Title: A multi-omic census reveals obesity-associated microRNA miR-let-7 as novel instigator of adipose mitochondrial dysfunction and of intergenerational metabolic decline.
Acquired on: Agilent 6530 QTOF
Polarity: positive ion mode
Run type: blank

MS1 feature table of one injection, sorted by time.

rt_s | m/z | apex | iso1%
53 | 718.836 | 1.9e3 | -
53 | 922.800 | 1.9e3 | -
53 | 771.850 | 1.5e3 | -
53 | 196.961 | 1.4e3 | -
53 | 635.877 | 1.0e3 | -
53 | 975.810 | 9.1e2 | -
53 | 582.859 | 2.1e3 | -
53 | 628.858 | 8.2e2 | -
54 | 504.867 | 1.3e3 | -
54 | 196.054 | 1.1e3 | -
54 | 300.904 | 2.8e3 | -
54 | 60.056 | 2.2e3 | -
54 | 270.011 | 1.2e3 | -
54 | 218.156 | 9.4e2 | -
54 | 180.904 | 9.0e2 | -
54 | 170.080 | 1.7e3 | -
54 | 62.060 | 1.4e3 | -
55 | 382.866 | 3.5e3 | -
55 | 585.920 | 3.2e3 | -
55 | 377.940 | 2.6e3 | -
55 | 42.034 | 2.5e3 | -
55 | 367.987 | 2.3e3 | -
55 | 465.961 | 1.9e3 | -
55 | 45.034 | 1.3e3 | -
55 | 125.071 | 1.1e3 | -
55 | 360.882 | 1.1e3 | -
55 | 480.840 | 1.1e3 | -
55 | 361.972 | 8.5e2 | -
55 | 279.960 | 8.0e2 | -
55 | 86.059 | 8.0e2 | -
55 | 563.940 | 2.2e3 | -
55 | 291.131 | 2.0e3 | -
55 | 595.875 | 1.1e3 | -
55 | 617.862 | 1.1e3 | -
55 | 460.838 | 7.9e2 | -
55 | 497.900 | 7.7e2 | -
55 | 208.034 | 3.5e3 | -
55 | 142.047 | 2.2e3 | -
55 | 355.959 | 1.9e3 | -
55 | 543.930 | 1.1e3 | -
55 | 339.985 | 1.1e3 | -
55 | 445.831 | 1.0e3 | -
55 | 347.853 | 7.7e2 | -
55 | 459.940 | 7.5e2 | -
56 | 240.926 | 2.9e3 | -
56 | 275.938 | 2.7e3 | -
56 | 430.862 | 2.3e3 | -
56 | 120.965 | 1.6e3 | -
56 | 134.044 | 1.5e3 | -
56 | 438.853 | 1.5e3 | -
56 | 80.973 | 1.4e3 | -
56 | 452.846 | 9.7e2 | -
56 | 100.989 | 8.9e2 | -
56 | 332.889 | 2.6e3 | -
56 | 318.898 | 1.7e3 | -
56 | 414.882 | 1.7e3 | -
56 | 337.952 | 1.0e3 | -
56 | 369.942 | 1.0e3 | -
56 | 140.009 | 1.0e3 | -
56 | 392.883 | 9.6e2 | -
56 | 159.023 | 9.1e2 | -
56 | 178.110 | 3.6e3 | 16
56 | 365.106 | 3.4e3 | -
56 | 180.088 | 2.3e3 | -
56 | 173.020 | 1.3e3 | -
56 | 259.959 | 1.2e3 | -
56 | 316.907 | 1.0e3 | -
56 | 261.946 | 1.0e3 | -
57 | 164.992 | 2.4e3 | -
57 | 136.931 | 2.3e3 | -
57 | 207.133 | 2.0e3 | -
57 | 172.954 | 1.8e3 | -
57 | 238.930 | 1.6e3 | -
57 | 102.054 | 1.4e3 | -
57 | 209.973 | 9.7e2 | -
57 | 152.903 | 8.7e2 | -
57 | 236.953 | 8.5e2 | -
57 | 124.083 | 8.1e2 | -
57 | 239.939 | 7.5e2 | -
57 | 177.958 | 3.1e3 | -
57 | 251.159 | 1.6e3 | -
57 | 172.957 | 1.4e3 | -
57 | 113.071 | 1.2e3 | -
57 | 306.169 | 1.1e3 | -
57 | 181.981 | 3.2e3 | -
57 | 143.131 | 8.9e2 | -
57 | 191.934 | 8.1e2 | -
58 | 234.953 | 2.9e3 | -
58 | 149.125 | 2.3e3 | -
58 | 119.044 | 9.6e2 | -
58 | 248.162 | 8.0e2 | -
58 | 131.932 | 7.9e2 | -
58 | 146.081 | 2.3e3 | -
58 | 218.982 | 1.2e3 | -
58 | 160.097 | 1.3e3 | -
59 | 199.979 | 2.5e3 | -
59 | 276.160 | 1.3e3 | -
59 | 184.987 | 1.2e3 | -
59 | 61.038 | 9.9e2 | -
59 | 223.989 | 1.2e3 | -
